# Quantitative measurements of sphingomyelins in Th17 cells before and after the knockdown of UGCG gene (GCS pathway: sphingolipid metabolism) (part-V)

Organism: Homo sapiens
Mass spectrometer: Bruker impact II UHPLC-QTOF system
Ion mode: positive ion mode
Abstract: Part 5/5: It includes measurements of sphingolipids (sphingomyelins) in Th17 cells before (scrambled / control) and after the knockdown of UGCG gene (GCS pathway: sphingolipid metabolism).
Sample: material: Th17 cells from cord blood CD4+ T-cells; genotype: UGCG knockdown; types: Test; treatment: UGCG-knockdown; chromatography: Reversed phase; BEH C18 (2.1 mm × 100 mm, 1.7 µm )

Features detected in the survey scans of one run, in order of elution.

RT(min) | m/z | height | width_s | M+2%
0.76 | 627.941 | 9.9e2 | 4 | -
0.76 | 645.971 | 9.8e2 | 4 | -
0.76 | 629.942 | 8.8e2 | 4 | -
0.77 | 198.124 | 1.4e3 | 6 | -
0.77 | 211.127 | 7.2e2 | 9 | -
0.78 | 317.170 | 1.3e3 | 13 | -
0.78 | 298.094 | 9.6e2 | 8 | -
0.78 | 344.225 | 7.4e2 | 20 | -
0.79 | 253.140 | 1.4e3 | 12 | -
0.79 | 432.277 | 8.4e2 | 17 | -
0.79 | 317.189 | 8.2e2 | 4 | -
0.79 | 552.289 | 8.1e2 | 6 | -
0.80 | 253.177 | 1.1e3 | 10 | -
0.80 | 283.149 | 9.4e2 | 11 | -
0.80 | 318.188 | 8.8e2 | 13 | -
0.80 | 283.172 | 8.1e2 | 20 | -
0.80 | 311.143 | 8.0e2 | 12 | -
0.80 | 327.199 | 7.7e2 | 12 | -
0.80 | 368.256 | 2.0e3 | 14 | -
0.80 | 277.196 | 1.8e3 | 9 | -
0.80 | 326.194 | 1.4e3 | 9 | -
0.80 | 215.122 | 1.1e3 | 8 | -
0.80 | 269.171 | 9.5e2 | 7 | -
0.80 | 279.155 | 9.2e2 | 14 | -
0.80 | 309.166 | 8.8e2 | 11 | -
0.80 | 289.140 | 7.4e2 | 7 | -
0.80 | 524.259 | 7.0e2 | 7 | -
0.81 | 251.183 | 2.3e3 | 5 | -
0.81 | 239.161 | 2.1e3 | 8 | -
0.81 | 310.199 | 1.2e3 | 9 | -
0.81 | 252.995 | 1.1e3 | 8 | -
0.81 | 211.129 | 1.1e3 | 7 | -
0.81 | 271.150 | 9.6e2 | 9 | -
0.81 | 265.133 | 9.6e2 | 14 | -
0.81 | 342.189 | 9.4e2 | 6 | -
0.81 | 253.102 | 8.8e2 | 14 | -
0.81 | 267.119 | 8.7e2 | 11 | -
0.81 | 251.123 | 8.7e2 | 10 | -
0.81 | 297.165 | 8.6e2 | 9 | -
0.81 | 236.165 | 8.4e2 | 14 | -
